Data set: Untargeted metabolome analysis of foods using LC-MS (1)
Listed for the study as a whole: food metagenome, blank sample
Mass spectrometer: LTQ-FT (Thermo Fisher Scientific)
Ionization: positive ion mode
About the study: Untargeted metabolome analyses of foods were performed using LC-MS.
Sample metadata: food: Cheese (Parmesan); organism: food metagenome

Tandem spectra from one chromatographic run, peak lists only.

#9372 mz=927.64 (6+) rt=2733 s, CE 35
779.3441, 12.0
790.3679, 33.7
807.6104, 11.1
818.8027, 52.8
819.7264, 9.9
839.5046, 12.6
880.4168, 100.0
882.8288, 31.7
908.3640, 30.1
909.1727, 29.2
949.3979, 11.7
964.3696, 47.7
965.1890, 10.1
981.4001, 33.7
995.8134, 60.1
1020.6135, 10.7
1038.5923, 15.9
1076.2759, 14.9
1102.0206, 14.4
1118.9611, 22.1
1119.6277, 18.5
1173.0654, 15.6
1173.7332, 24.2
1210.9895, 25.7
1211.7595, 15.1
1944.6057, 14.4
1962.7156, 11.2
1998.5309, 16.1

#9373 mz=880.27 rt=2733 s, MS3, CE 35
404.8690, 11.0
589.6705, 13.9
615.0501, 9.8
680.6013, 12.5
692.8638, 30.8
707.1974, 100.0
714.8678, 19.4
720.1587, 16.7
730.1102, 23.9
734.1828, 52.7
754.9520, 22.8
765.3553, 15.9
766.4710, 32.4
775.5627, 12.6
777.4345, 13.6
779.4222, 40.8
785.4892, 38.1
794.6464, 23.0
805.5767, 21.9
811.3159, 13.2
822.1443, 25.0
839.7083, 58.3
843.7042, 13.6
845.7155, 13.7
852.1608, 54.3
854.5474, 35.8
859.8516, 44.6
861.1716, 25.9

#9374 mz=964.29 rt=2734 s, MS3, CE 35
452.5296, 22.8
478.2161, 19.1
479.2176, 19.4
595.5331, 27.2
615.5212, 56.1
622.4954, 17.4
641.6153, 34.3
643.4885, 22.8
644.6111, 53.5
658.6367, 17.9
726.3331, 17.0
738.3773, 26.7
754.2771, 23.1
767.5919, 37.0
790.0787, 24.5
810.0874, 38.9
818.5063, 100.0
842.0482, 30.9
850.3950, 49.3
860.7418, 31.2
888.2703, 16.4
889.6050, 61.9
890.6487, 16.7
907.2495, 54.7
946.2243, 33.6
946.9274, 31.7
947.8435, 49.5
956.3760, 30.6

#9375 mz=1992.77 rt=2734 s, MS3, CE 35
1887.8027, 10.6
1906.4458, 27.1
1917.5964, 8.8
1924.8557, 13.6
1929.6340, 6.3
1933.2729, 31.9
1934.9968, 10.2
1937.1885, 16.1
1938.9758, 6.6
1941.6506, 14.7
1942.7795, 20.0
1954.4678, 70.2
1956.3499, 11.5
1957.7585, 10.9
1963.9775, 26.0
1966.5999, 18.4
1968.9026, 7.1
1970.7527, 6.7
1972.0901, 11.0
1974.6343, 6.6
1977.6050, 7.8
1978.4846, 30.6
1981.1025, 100.0
1983.7673, 36.7
1987.0347, 19.7
1987.9236, 20.9
1989.1770, 46.2
1990.7229, 10.6

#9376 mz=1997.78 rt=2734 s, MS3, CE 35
1884.4260, 8.6
1900.6360, 10.8
1909.8630, 15.3
1922.8030, 12.9
1925.5017, 9.2
1927.8062, 13.8
1934.5017, 13.5
1938.9497, 17.2
1940.9016, 8.5
1941.7620, 9.6
1942.9871, 10.6
1952.0886, 100.0
1954.5928, 11.2
1962.2505, 9.4
1964.9929, 10.1
1965.7676, 78.7
1967.2668, 8.4
1968.2864, 77.6
1972.5056, 32.0
1974.2205, 20.4
1974.8442, 16.3
1975.7122, 9.3
1980.4595, 29.8
1984.2593, 12.9
1985.0728, 86.8
1987.1255, 96.1
1989.4956, 8.1
1995.9333, 19.8

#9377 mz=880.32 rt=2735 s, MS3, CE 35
629.3331, 13.6
641.4583, 17.7
649.4240, 21.8
650.5983, 20.0
664.1781, 14.7
665.6434, 42.5
682.5061, 19.0
734.6633, 17.1
738.8499, 13.5
757.5792, 29.8
767.4039, 26.8
772.3776, 41.9
775.0036, 100.0
779.2539, 74.7
793.4849, 19.7
798.8078, 34.4
809.4398, 29.8
820.6461, 19.9
822.4343, 27.5
826.9487, 60.8
828.7177, 20.6
836.7128, 27.3
839.6703, 38.7
848.5917, 40.5
851.8351, 41.8
854.6849, 64.4
859.9695, 31.8
868.7927, 43.4

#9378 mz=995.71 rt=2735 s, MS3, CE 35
508.3661, 29.3
707.4202, 79.3
715.0465, 18.1
736.2877, 29.7
746.1695, 23.9
775.5808, 67.6
788.4951, 27.1
821.5087, 29.1
828.8091, 100.0
849.6008, 26.1
860.2460, 22.5
873.9672, 37.0
878.6611, 33.0
880.1082, 69.3
885.2786, 71.2
892.7084, 74.5
902.9633, 37.0
909.4241, 36.3
911.5040, 20.6
928.2198, 21.2
958.5492, 49.0
959.2375, 35.2
962.7729, 59.0
965.1447, 13.6
967.0957, 26.9
972.0261, 47.9
972.7064, 20.1
983.9603, 48.9

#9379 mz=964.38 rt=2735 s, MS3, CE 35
438.2857, 6.2
496.3367, 16.1
609.0480, 12.5
627.4100, 21.8
628.4366, 12.5
629.5558, 17.7
643.4328, 11.4
644.4769, 83.7
737.4426, 17.2
772.1791, 8.8
782.2188, 17.5
790.0413, 41.9
810.2503, 56.4
818.4962, 15.0
820.7833, 16.4
841.9957, 22.2
869.6164, 15.1
885.3068, 10.9
937.8997, 40.8
945.6445, 11.2
947.0026, 100.0
947.7797, 22.5

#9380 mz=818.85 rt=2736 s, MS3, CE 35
322.0340, 4.2
408.3574, 14.0
417.5709, 5.1
433.1049, 8.2
464.2571, 15.6
481.2916, 5.8
504.0767, 22.9
548.8574, 8.7
566.4038, 16.8
577.6933, 26.8
579.1758, 7.2
595.4125, 7.5
627.6428, 35.4
636.0794, 44.9
644.4980, 14.4
657.2228, 11.9
659.1531, 5.8
674.3863, 14.3
677.1346, 14.7
752.4897, 3.2
753.1873, 32.3
758.6071, 9.0
767.4742, 14.4
801.1265, 40.9
809.7869, 100.0
810.4327, 4.1

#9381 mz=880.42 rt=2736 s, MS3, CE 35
495.4858, 15.8
499.4030, 15.0
544.6765, 23.2
614.7333, 38.2
632.9605, 26.3
650.4503, 20.7
665.0716, 27.2
682.9909, 16.0
705.2816, 26.6
715.4477, 33.6
716.3203, 14.6
719.8775, 27.3
753.8412, 18.1
774.4274, 50.2
777.6722, 15.8
791.5143, 27.5
793.3635, 39.6
794.4805, 36.8
807.6098, 31.5
817.5673, 15.0
819.3941, 39.7
827.0856, 16.4
828.7310, 36.6
843.5710, 100.0
851.6746, 73.1
857.3264, 15.1
860.7191, 14.7
869.4737, 50.0

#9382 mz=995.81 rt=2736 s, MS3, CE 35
348.9142, 12.6
625.1967, 14.7
661.3197, 25.9
671.4192, 30.3
737.2408, 13.6
766.3632, 26.1
777.2743, 16.8
824.8826, 9.5
828.7661, 45.2
875.9395, 10.7
886.9476, 13.9
889.1832, 25.2
891.7096, 26.1
894.7435, 45.0
897.2874, 27.2
899.5189, 23.3
903.2615, 51.1
908.8286, 100.0
909.7455, 42.7
913.7570, 10.0
921.6157, 22.3
926.6542, 79.6
934.0880, 27.3
939.5105, 13.8
971.6073, 24.9
972.9539, 33.1
977.0597, 22.9
978.6846, 22.3

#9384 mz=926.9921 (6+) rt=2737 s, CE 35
790.2131, 32.7
818.6658, 61.1
839.3953, 17.7
873.9146, 11.8
880.3464, 100.0
882.5649, 17.8
883.3525, 11.8
908.4031, 37.9
909.1746, 19.7
949.1811, 18.8
964.3159, 71.0
981.4494, 26.2
995.4437, 35.7
996.0541, 20.4
1020.6703, 14.5
1038.5850, 15.3
1076.1405, 24.4
1102.3640, 25.3
1118.8104, 39.1
1119.4858, 13.5
1173.2671, 38.8
1210.7849, 19.7
1211.4335, 25.0
1923.3087, 24.7
1942.4869, 18.9
1958.9041, 13.1
1985.5574, 17.0
1991.0037, 13.6

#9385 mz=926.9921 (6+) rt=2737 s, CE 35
818.6628, 12.7
839.4161, 20.3
908.7404, 18.5
964.1501, 11.2
995.6088, 11.6
1118.8218, 24.4
1862.9290, 16.1
1866.5994, 12.5
1867.6086, 24.2
1903.5079, 14.3
1910.0837, 13.2
1929.6849, 26.1
1939.4403, 10.7
1941.1868, 19.0
1949.7760, 25.6
1958.0242, 18.4
1959.7574, 21.0
1964.8011, 100.0
1969.9088, 91.3
1975.1721, 25.9
1979.6300, 12.4
1982.7498, 11.0
1984.6224, 23.4
1986.4435, 43.5
1990.6886, 83.3
1992.4270, 17.3
1993.4791, 66.2
1997.7289, 34.9

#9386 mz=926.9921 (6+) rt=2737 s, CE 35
779.2748, 8.7
790.1745, 28.6
818.7537, 55.7
839.6362, 17.6
874.1670, 17.0
880.4000, 100.0
882.7855, 33.1
908.5137, 50.6
909.3427, 19.2
949.3647, 15.9
964.0411, 27.4
964.8079, 36.5
981.4241, 33.0
984.1694, 9.1
995.5864, 50.9
1020.6397, 16.0
1021.2529, 10.8
1038.6787, 19.9
1076.2207, 17.4
1102.0732, 11.4
1102.8115, 11.5
1119.1843, 43.8
1173.3993, 44.6
1211.1212, 40.4
1931.7560, 9.4
1977.7858, 16.7
1985.2323, 16.7
1995.7745, 21.3

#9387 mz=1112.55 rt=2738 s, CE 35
790.2293, 20.7
818.5419, 37.5
819.2946, 43.7
874.0162, 36.3
880.2994, 14.6
885.1493, 14.8
899.2753, 14.0
900.1494, 12.7
903.2778, 14.2
909.1848, 43.4
945.1304, 17.1
955.7996, 16.4
964.3674, 71.0
965.2484, 13.5
984.0793, 18.0
995.6497, 12.6
1020.8607, 62.2
1021.8868, 14.3
1038.3562, 23.5
1042.5629, 17.2
1043.8010, 13.5
1069.8456, 11.3
1074.1302, 10.8
1076.4368, 100.0
1079.8928, 31.1
1090.2295, 11.8
1093.8047, 33.4
1102.2830, 12.3

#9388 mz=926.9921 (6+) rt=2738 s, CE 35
880.1999, 10.6
964.1946, 6.6
1869.5050, 7.7
1886.5995, 22.8
1904.6248, 7.3
1928.5599, 11.8
1930.5109, 7.6
1931.6947, 100.0
1937.1208, 18.9
1940.1273, 6.1
1942.6849, 8.7
1943.3497, 13.6
1949.6735, 59.1
1951.6483, 11.7
1955.0651, 31.4
1955.8197, 8.5
1957.8524, 6.4
1964.9403, 18.8
1967.3586, 76.3
1968.1893, 48.9
1970.7053, 14.8
1974.3728, 8.9
1981.8997, 9.8
1986.7760, 42.4
1991.6639, 27.8
1996.1791, 63.9
1997.5237, 11.6
1998.6969, 27.8

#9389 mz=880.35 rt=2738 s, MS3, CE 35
384.5540, 13.8
391.4235, 13.9
403.1671, 13.0
477.5130, 12.8
544.3949, 19.9
579.8666, 15.8
621.8732, 21.0
634.1211, 22.8
641.4092, 22.1
651.0226, 22.1
672.4656, 12.9
720.3187, 40.2
722.2805, 25.0
742.3218, 12.1
754.2073, 11.9
760.9698, 22.9
764.1194, 14.6
767.9094, 12.6
771.3231, 10.4
775.0373, 18.8
779.4479, 29.4
794.6744, 21.4
807.7255, 100.0
818.0317, 11.5
826.9113, 30.8
851.9749, 20.5
860.0188, 27.9
862.4460, 45.7

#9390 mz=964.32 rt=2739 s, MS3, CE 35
381.3453, 16.7
417.4819, 13.8
478.2563, 18.8
531.4544, 13.8
541.1796, 11.2
566.5905, 41.7
609.3716, 10.9
613.3750, 10.0
627.6705, 23.2
644.2599, 66.7
759.7034, 14.4
771.1181, 30.8
772.5723, 18.1
777.2814, 19.9
809.8808, 65.9
818.7628, 55.2
868.4323, 41.2
880.8973, 23.5
885.6152, 27.4
889.8149, 20.8
898.2958, 100.0
907.8522, 19.8
939.0904, 15.9
941.6165, 15.3
946.8946, 77.5
947.7883, 23.1
955.5928, 32.9
958.4603, 10.8

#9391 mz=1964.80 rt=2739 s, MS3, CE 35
1649.0400, 6.7
1722.9636, 9.4
1796.0981, 8.0
1833.7224, 7.4
1844.0054, 7.6
1845.4551, 6.0
1850.7949, 5.6
1862.8052, 12.1
1895.9690, 7.7
1906.3442, 4.1
1908.9312, 11.4
1910.7112, 6.1
1912.4165, 4.4
1917.1165, 5.1
1925.9460, 5.1
1928.2605, 5.4
1930.5125, 58.6
1931.2205, 3.8
1934.2483, 4.8
1936.0720, 4.9
1944.9973, 83.2
1945.8953, 5.4
1949.4744, 15.1
1954.5745, 3.8
1955.8398, 100.0
1957.8118, 4.9
1959.1719, 4.8
1960.7031, 15.6

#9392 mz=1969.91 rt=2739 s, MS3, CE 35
1842.9387, 3.2
1851.8328, 4.6
1891.2300, 4.9
1892.9561, 3.8
1901.9424, 8.7
1918.1274, 3.2
1920.1663, 3.8
1922.7053, 3.2
1929.3171, 7.3
1931.4241, 8.1
1935.7900, 5.1
1936.4702, 13.2
1941.7253, 3.4
1947.9446, 3.1
1949.0273, 14.6
1949.9060, 42.8
1952.5000, 3.7
1955.2034, 100.0
1959.2349, 30.2
1962.7405, 7.8
1964.4568, 6.0
1965.2341, 26.2
1967.9612, 85.9

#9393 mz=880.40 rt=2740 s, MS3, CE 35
301.2452, 10.1
389.1945, 21.9
551.3334, 19.0
566.4697, 29.9
567.5876, 9.7
576.0410, 26.0
591.4351, 12.8
614.8099, 21.4
630.7178, 19.8
640.7736, 14.6
650.9965, 26.9
665.6054, 28.1
677.4714, 27.9
685.9260, 14.8
710.7922, 77.6
725.6740, 27.9
775.4088, 25.5
793.0526, 25.6
802.1486, 53.4
803.2452, 16.1
811.6127, 19.7
820.4196, 24.8
826.8538, 77.6
828.5555, 14.5
840.2713, 13.3
843.4039, 100.0
847.5112, 30.9
866.6351, 20.8

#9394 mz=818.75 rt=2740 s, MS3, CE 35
339.3111, 7.1
365.0396, 5.3
405.4623, 6.4
462.6694, 18.2
464.2893, 17.2
465.2059, 6.0
512.8209, 7.7
516.5413, 24.2
522.0312, 21.7
549.2238, 26.0
579.0997, 27.2
627.0062, 16.3
635.7980, 33.8
640.8088, 14.0
644.5811, 39.4
676.8246, 11.3
685.2940, 16.8
730.5334, 6.4
733.0745, 11.1
742.1772, 10.8
744.1006, 20.0
752.7267, 35.9
759.8498, 5.2
801.5298, 27.4
802.2133, 5.4
804.5402, 5.7
809.9664, 100.0
810.6881, 6.7

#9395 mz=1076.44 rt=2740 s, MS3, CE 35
389.0656, 17.1
765.7107, 14.7
825.6980, 13.5
831.9980, 36.5
918.2690, 31.4
956.1553, 10.2
989.4006, 70.4
1020.5046, 100.0
1033.6572, 9.0
1038.2760, 73.8
1048.6653, 80.7

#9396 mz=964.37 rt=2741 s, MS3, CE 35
293.6740, 9.5
396.3684, 23.7
417.6547, 17.6
428.3751, 9.5
478.2598, 100.0
479.8088, 14.4
481.3538, 58.7
541.6224, 6.3
591.2625, 23.0
627.8220, 9.5
630.3563, 43.2
641.2415, 34.2
753.1174, 50.3
755.4322, 12.0
810.0004, 65.9
819.6253, 43.8
826.6212, 12.0
851.1898, 35.0
868.7236, 80.8
874.3434, 16.6
898.2101, 59.9
947.0045, 62.1

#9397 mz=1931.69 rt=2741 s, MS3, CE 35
1781.3875, 3.1
1814.1318, 5.1
1830.8174, 6.6
1832.8049, 100.0
1834.3997, 3.4
1844.5601, 5.3
1851.6868, 3.4
1853.5491, 43.7
1855.0220, 15.2
1856.5901, 14.1
1857.4487, 4.4
1863.7588, 3.1
1870.8616, 23.0
1880.7683, 10.2
1904.8391, 7.8
1908.4016, 9.3
1911.0315, 6.5
1912.1204, 5.8
1913.8572, 6.2
1915.5652, 5.7
1916.4521, 4.3
1919.5352, 6.4
1923.9204, 3.8
1926.8899, 4.2
1928.2971, 3.3
1929.4773, 3.3

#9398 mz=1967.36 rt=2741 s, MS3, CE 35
1858.2432, 9.5
1862.1045, 7.6
1883.8538, 4.2
1908.0637, 100.0
1908.9148, 13.9
1919.5583, 5.0
1926.0806, 12.2
1930.7703, 7.6
1934.3704, 15.1
1935.0759, 9.9
1939.1541, 17.8
1942.8037, 4.2
1946.5193, 5.0
1947.8850, 15.7
1948.8450, 4.7
1951.2673, 42.1
1954.0271, 4.6
1960.2256, 4.0
1961.3259, 5.3
1962.4700, 6.4
1965.3567, 38.5

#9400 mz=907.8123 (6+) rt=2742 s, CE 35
733.1559, 14.5
761.7519, 50.2
779.1650, 9.4
807.5309, 16.0
817.0173, 12.1
825.7667, 17.7
839.3448, 12.4
880.3183, 100.0
949.3505, 13.6
963.5952, 10.4
964.1955, 16.8
981.2102, 25.2
984.1462, 18.2
995.7151, 32.1
1038.5476, 27.2
1044.9988, 8.7
1045.7477, 13.4
1076.2826, 13.7
1109.3740, 9.3
1118.9393, 38.6
1155.8057, 9.0
1173.4363, 40.8
1211.2203, 24.9
1979.9706, 25.4
1987.4174, 18.3
1994.5842, 16.0
1995.3160, 50.0
1997.1981, 16.6

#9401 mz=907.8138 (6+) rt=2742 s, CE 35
761.6528, 65.6
779.0646, 19.4
807.3774, 22.6
816.9584, 17.6
825.5490, 17.8
839.3588, 15.0
880.2488, 100.0
928.5605, 14.0
949.2863, 31.9
963.8522, 24.4
981.3454, 26.8
984.2829, 17.3
995.6815, 18.5
1038.5392, 21.9
1044.9739, 13.5
1076.0870, 13.6
1109.4161, 17.2
1118.8633, 56.3
1155.7561, 12.4
1173.3694, 35.1
1210.9805, 34.2
1916.6208, 15.4
1963.5104, 32.8
1965.5968, 12.0
1968.0282, 43.6
1985.9198, 49.3
1986.9773, 71.5
1996.5568, 12.2

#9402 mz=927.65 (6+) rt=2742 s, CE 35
790.3094, 14.3
807.4753, 5.7
818.5095, 16.4
819.1965, 12.3
874.4507, 7.2
880.4343, 43.7
882.7276, 13.6
908.5441, 27.4
909.4205, 8.1
949.4693, 9.1
964.3425, 28.1
965.2828, 7.0
981.4747, 18.2
995.6802, 32.0
1020.9293, 7.9
1038.6926, 7.6
1076.4900, 10.4
1102.3403, 6.4
1119.2572, 14.4
1173.3689, 21.0
1211.1680, 21.6
1927.1873, 6.6
1936.8737, 7.6
1970.4323, 6.5
1984.1151, 100.0
1985.1505, 12.1
1987.2673, 24.0
1998.1254, 8.0

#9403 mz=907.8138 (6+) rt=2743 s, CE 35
732.9894, 13.4
761.8144, 59.5
807.7133, 17.9
817.0717, 14.9
825.6907, 23.5
839.5583, 21.8
880.4615, 100.0
949.2410, 27.2
963.7698, 20.6
981.1767, 15.5
995.7126, 43.3
1038.5764, 25.5
1045.0833, 15.9
1076.3096, 19.5
1109.3459, 14.0
1119.2153, 44.1
1172.9675, 13.0
1173.6562, 52.0
1210.9690, 27.3
1913.6559, 39.6
1938.3522, 14.4
1958.0837, 29.7
1965.0001, 16.2
1969.2299, 15.3
1970.5784, 17.2
1974.7994, 23.6
1991.3978, 20.5
1997.5211, 20.9

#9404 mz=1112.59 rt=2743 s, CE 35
644.5635, 15.6
790.2694, 22.9
818.7063, 63.3
819.7626, 16.5
874.0813, 40.9
874.6952, 18.2
885.2690, 31.3
900.1211, 13.2
904.0038, 13.7
908.8992, 22.7
909.5415, 29.7
945.1022, 14.5
964.3495, 100.0
965.3092, 16.4
984.1112, 24.8
1006.4753, 23.7
1020.8120, 44.3
1021.7952, 22.5
1038.4897, 19.3
1042.6401, 28.3
1043.7629, 14.3
1070.3801, 19.8
1075.9121, 26.3
1076.5171, 68.5
1079.6722, 28.7
1085.9944, 17.3
1093.9027, 30.0
1101.9242, 13.6

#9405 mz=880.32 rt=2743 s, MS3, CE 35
472.3095, 17.8
630.5234, 20.3
671.8452, 31.5
682.6804, 15.6
693.8615, 27.3
710.9210, 21.9
714.8471, 18.2
718.5694, 28.2
720.2515, 49.4
721.5084, 14.2
732.1978, 48.4
740.4328, 35.8
754.2917, 13.4
762.8624, 16.0
774.6935, 30.5
777.5036, 14.5
779.0649, 16.9
781.0828, 32.5
793.0187, 25.0
793.6351, 34.8
817.5252, 77.9
818.3842, 15.3
819.8093, 27.5
827.0940, 100.0
843.3940, 98.1
852.0265, 13.5
860.5352, 28.5
862.5854, 16.7

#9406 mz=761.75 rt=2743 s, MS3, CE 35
320.0595, 16.5
323.2734, 62.3
339.2450, 33.1
365.2744, 17.1
419.5345, 16.6
422.2991, 8.3
435.3217, 20.7
463.2090, 9.2
463.9955, 15.2
465.5849, 16.1
480.3755, 52.7
481.6012, 7.8
495.4795, 25.9
530.4685, 100.0
531.5373, 14.4
549.4389, 12.6
561.3698, 27.2
566.1399, 19.5
576.6877, 35.4
577.5192, 55.3
594.3723, 18.2
619.0729, 18.4
628.7170, 25.5
684.4662, 10.2
696.8080, 8.8
733.2681, 25.7
752.4684, 39.8
753.3121, 62.1

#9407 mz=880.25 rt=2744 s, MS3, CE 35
238.1587, 9.9
427.2211, 6.6
568.5842, 20.5
590.2787, 22.6
614.8886, 42.7
649.0425, 13.0
665.1371, 35.5
679.7028, 8.4
706.8002, 37.1
707.6237, 28.8
720.5064, 6.8
772.1744, 52.7
775.6390, 18.2
777.7209, 9.3
793.3211, 100.0
808.1360, 13.5
826.5250, 35.0
828.6906, 59.8
832.2716, 9.8
833.6656, 27.2
847.1661, 16.6
851.7824, 10.9
859.2302, 39.4
860.2203, 43.5
863.4946, 20.2
865.7615, 36.0
868.5941, 7.0

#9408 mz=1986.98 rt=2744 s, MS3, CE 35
1858.6406, 4.9
1864.4299, 6.0
1865.4368, 5.0
1879.0911, 6.2
1911.0298, 5.6
1915.1184, 4.6
1921.2549, 41.3
1931.3582, 6.7
1939.1389, 44.8
1942.6511, 11.9
1944.4990, 4.6
1950.0164, 8.9
1953.9910, 8.9
1956.2737, 31.8
1957.6809, 28.7
1958.8694, 8.3
1960.8225, 4.9
1962.2654, 36.5
1965.0479, 100.0
1966.2339, 7.2
1968.0613, 12.7
1970.8569, 6.9
1971.9583, 5.5
1972.8501, 31.2
1973.5110, 4.7
1975.4939, 19.6
1978.2634, 16.9
1982.3130, 48.0

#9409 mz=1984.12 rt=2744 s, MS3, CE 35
1798.9619, 5.0
1842.6812, 15.7
1858.2651, 16.3
1872.2773, 4.7
1883.9065, 18.2
1893.6426, 46.9
1903.1086, 24.0
1905.5798, 8.6
1913.8555, 5.1
1915.0044, 21.1
1918.2131, 33.9
1922.9663, 100.0
1923.8765, 4.8
1931.4561, 4.3
1932.8376, 11.2
1942.0344, 11.8
1944.0085, 6.5
1949.3396, 23.8
1958.9949, 9.5
1960.3921, 6.0
1961.4512, 15.6
1963.1829, 27.3
1964.7136, 4.7
1970.2927, 59.8
1972.7449, 27.0
1973.8088, 58.7
1978.1973, 10.4
1981.2073, 8.1

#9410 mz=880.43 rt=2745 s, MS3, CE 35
389.1345, 17.0
535.0449, 19.3
544.5823, 20.8
583.2551, 17.4
596.4208, 16.8
606.4138, 20.4
649.2877, 22.3
676.4036, 20.4
678.1401, 26.0
691.0281, 33.7
702.5187, 17.4
707.5148, 34.8
712.6600, 16.8
714.4463, 21.2
749.4734, 30.6
779.1082, 18.5
780.8186, 53.9
794.9932, 19.2
808.1082, 22.6
811.5681, 26.0
812.7320, 18.2
826.4828, 41.5
827.1088, 100.0
839.3670, 89.8
843.7331, 32.4
860.6550, 15.5
862.5693, 30.9
866.8242, 28.0

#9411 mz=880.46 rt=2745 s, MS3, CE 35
470.8916, 50.7
527.1393, 16.6
534.8550, 15.1
590.4380, 30.9
615.2131, 40.7
630.6591, 25.6
631.2804, 52.5
650.4174, 45.6
672.4112, 22.3
707.6275, 75.0
713.0247, 16.0
725.3975, 40.2
734.7170, 29.3
755.1694, 15.1
764.0214, 14.1
765.3876, 50.9
774.7258, 37.2
779.6185, 55.0
793.6660, 13.4
813.0805, 13.7
817.2968, 26.7
818.5919, 21.9
819.7772, 36.5
827.4233, 26.0
839.4925, 100.0
852.2377, 71.6
860.3987, 62.9
864.5384, 50.0

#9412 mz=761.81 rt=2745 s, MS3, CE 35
326.0262, 23.0
364.5532, 15.7
365.4097, 27.3
382.2537, 14.0
432.4523, 23.5
435.0779, 28.3
452.4256, 56.3
464.4033, 30.3
478.1542, 20.8
480.2372, 89.4
481.3725, 18.9
514.1229, 21.6
530.9883, 63.4
532.5297, 14.1
550.2281, 14.3
576.6218, 18.1
577.4374, 49.0
578.5484, 54.2
626.1978, 19.7
627.7923, 33.5
628.5466, 44.2
641.6422, 16.3
645.5867, 16.1
684.5407, 15.1
744.1361, 49.1
746.0606, 21.6
752.4525, 100.0
753.2576, 70.1

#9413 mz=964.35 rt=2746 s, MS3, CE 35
379.3933, 10.7
389.2175, 21.0
627.0605, 5.6
644.6602, 18.2
646.3270, 6.3
699.5854, 3.8
708.4645, 12.1
728.4322, 9.1
743.8468, 9.4
754.4655, 15.2
759.6294, 6.1
776.1088, 26.4
781.1021, 16.8
790.5681, 16.8
810.3452, 8.7
819.2210, 46.1
821.8118, 9.3
830.7234, 10.5
886.6567, 39.7
890.6797, 11.9
898.2432, 32.0
898.9362, 15.5
919.8313, 9.3
921.8794, 7.5
933.0615, 14.3
945.8979, 5.9
947.0737, 100.0
955.8228, 7.0

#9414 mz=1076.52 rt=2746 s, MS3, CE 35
389.2139, 13.0
539.8853, 11.0
585.6149, 38.8
785.7001, 20.5
872.7563, 52.3
880.4703, 20.5
906.5970, 22.7
1011.4843, 21.8
1038.3269, 79.3
1047.4279, 42.9
1059.7026, 100.0
1061.5161, 73.3
1064.6542, 89.9

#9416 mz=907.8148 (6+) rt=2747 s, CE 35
732.9764, 12.3
761.7398, 49.6
779.4319, 12.8
807.4992, 15.1
817.0024, 10.7
825.7524, 26.3
839.4775, 15.0
880.2983, 90.5
949.2255, 19.0
964.3359, 13.2
981.2427, 23.6
984.2078, 16.5
995.6127, 31.4
1038.5836, 25.8
1042.7538, 11.0
1045.1743, 19.1
1076.2749, 17.1
1109.2976, 9.6
1118.9657, 57.1
1173.3984, 53.4
1211.0060, 22.3
1913.1239, 17.5
1958.6340, 9.3
1976.1346, 15.7
1982.2108, 10.2
1994.9838, 100.0
1996.5973, 9.7
1998.5641, 10.9

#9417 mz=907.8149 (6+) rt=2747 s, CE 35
732.9979, 15.5
761.7044, 61.6
807.4193, 14.7
825.7084, 17.4
880.2320, 84.2
889.6828, 15.2
928.6240, 15.7
949.1070, 16.9
963.6885, 19.5
981.1116, 25.3
984.1164, 16.8
995.5366, 29.2
1038.5359, 25.4
1042.6499, 14.5
1045.0145, 17.2
1076.2316, 16.1
1118.7783, 26.6
1155.7571, 13.7
1173.3298, 29.9
1210.8123, 19.8
1896.8907, 17.1
1897.5344, 100.0
1915.0281, 13.7
1955.4794, 32.9
1957.7562, 21.8
1967.6368, 40.8
1972.3649, 34.0
1995.7174, 61.3

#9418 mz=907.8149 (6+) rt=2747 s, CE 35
733.2505, 17.5
761.5671, 30.5
762.1992, 34.3
817.1492, 19.0
826.2952, 13.8
839.4496, 13.4
860.3115, 13.8
880.4479, 100.0
949.3479, 26.5
963.8496, 26.8
981.3954, 25.1
995.6483, 23.0
1038.5187, 33.9
1045.6824, 17.7
1076.3425, 22.5
1119.0432, 43.3
1173.3159, 48.1
1174.2666, 14.3
1211.0730, 47.2
1866.9631, 12.6
1951.7834, 23.6
1960.9901, 33.2
1968.0979, 12.7
1976.1423, 26.1
1979.4661, 16.8
1982.0125, 27.6
1996.7584, 26.4
1997.6737, 45.1

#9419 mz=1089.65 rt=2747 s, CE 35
530.5854, 12.6
761.8320, 16.4
885.0592, 12.0
894.3279, 12.8
897.1814, 20.6
902.8649, 25.1
907.3109, 100.0
909.0117, 52.2
909.6906, 28.4
928.6786, 38.0
929.8234, 14.9
942.1715, 19.7
956.4802, 15.3
963.7412, 42.4
964.6562, 14.6
972.5574, 10.8
984.3320, 15.4
995.6448, 11.2
1006.2543, 18.2
1038.7216, 40.2
1042.6206, 39.2
1043.4778, 20.7
1045.4062, 63.5
1046.3159, 24.9
1069.0686, 11.2
1070.2448, 28.4
1071.0051, 13.1
1076.3851, 67.5

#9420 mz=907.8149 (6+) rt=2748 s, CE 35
720.3820, 11.2
733.2288, 15.4
761.8505, 47.3
779.4280, 13.1
807.5612, 24.3
825.5627, 14.9
826.2565, 15.8
880.3876, 100.0
881.2877, 10.7
949.2476, 26.0
963.5351, 14.2
964.3037, 13.2
981.5560, 25.4
984.0918, 11.5
995.8104, 27.9
1038.6482, 16.2
1045.8157, 12.7
1109.2056, 11.6
1118.9374, 24.9
1119.7383, 12.8
1173.3430, 36.0
1174.0989, 18.7
1210.9957, 19.0
1956.2732, 22.9
1976.6622, 24.9
1991.0457, 18.9
1995.1337, 34.9
1996.5033, 11.9

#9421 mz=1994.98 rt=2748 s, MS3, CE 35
1764.5151, 8.7
1838.8528, 10.9
1840.2979, 12.3
1859.0095, 8.9
1871.5173, 8.9
1896.4883, 9.6
1900.2817, 15.4
1906.4912, 12.9
1917.7139, 9.7
1920.5098, 8.0
1929.8459, 13.2
1947.0559, 15.7
1952.6545, 10.1
1953.7307, 7.9
1955.6812, 24.8
1956.5154, 7.7
1959.9648, 10.2
1962.7146, 44.6
1964.9241, 100.0
1967.6428, 11.3
1972.8755, 35.9
1974.0254, 29.2
1975.9055, 12.4
1980.6790, 21.1
1986.2322, 14.8
1987.7507, 40.0
1989.1616, 9.4
1991.4700, 12.4

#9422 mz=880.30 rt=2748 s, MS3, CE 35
390.1665, 19.9
521.0400, 33.8
585.2718, 37.1
629.8624, 27.2
641.7144, 65.8
659.1763, 56.5
670.6519, 24.1
672.7567, 86.8
676.5491, 47.3
707.2120, 21.0
710.8125, 97.0
719.9654, 33.7
721.9525, 25.6
740.4117, 19.9
764.3566, 33.2
768.6505, 33.1
778.8928, 46.6
783.6392, 27.5
793.5775, 100.0
802.8593, 42.5
811.8785, 59.0
817.3171, 67.1
818.6172, 34.5
826.6227, 26.7
833.8954, 35.3
851.6891, 98.9
860.3917, 78.9
869.5420, 20.1

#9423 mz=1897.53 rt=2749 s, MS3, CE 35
1762.5052, 10.8
1768.9037, 88.5
1793.8256, 10.9
1802.5176, 58.2
1810.1646, 29.9
1813.3944, 8.4
1814.2233, 29.5
1815.9924, 10.0
1817.3290, 19.1
1846.6602, 28.7
1849.8149, 16.8
1852.1995, 69.9
1853.2633, 28.1
1859.2889, 34.0
1860.9025, 27.2
1861.6216, 9.8
1869.5721, 21.9
1873.6620, 68.7
1876.4994, 20.0
1879.4376, 62.5
1880.1736, 17.0
1882.7698, 12.1
1884.9298, 33.1
1885.7413, 13.8
1888.0992, 100.0
1888.7903, 9.8
1894.4523, 42.5
1895.1918, 17.2

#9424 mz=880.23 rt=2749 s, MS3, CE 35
429.3303, 10.9
502.4240, 26.3
526.3542, 14.9
544.0483, 23.3
548.4291, 38.8
584.6022, 34.2
634.4306, 36.9
641.3892, 33.7
671.4676, 62.8
703.3297, 14.6
707.6224, 34.0
719.1402, 24.5
742.4722, 68.7
757.2505, 51.4
767.6785, 12.6
775.5544, 10.8
793.5110, 21.4
811.3826, 30.4
813.5243, 13.1
817.3159, 90.5
821.0416, 45.1
826.9890, 26.4
829.0112, 22.8
851.8929, 32.4
852.6022, 13.1
854.2963, 72.1
859.6292, 23.0
860.5724, 100.0

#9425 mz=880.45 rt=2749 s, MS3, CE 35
405.2711, 57.6
625.4882, 32.5
641.4115, 34.7
650.4958, 22.8
665.5104, 32.8
666.7090, 30.8
673.2939, 27.8
719.9493, 45.1
771.0286, 50.5
776.5678, 22.5
779.1641, 65.1
779.9132, 24.9
789.1738, 23.0
793.5540, 27.1
794.5323, 19.8
799.9373, 32.8
807.8422, 47.7
811.6640, 30.3
817.5102, 36.2
819.4703, 26.8
826.9172, 100.0
828.3223, 22.8
835.0436, 24.6
839.3113, 20.8
843.4964, 35.0
852.0291, 52.6
854.3340, 33.9
868.6682, 53.5
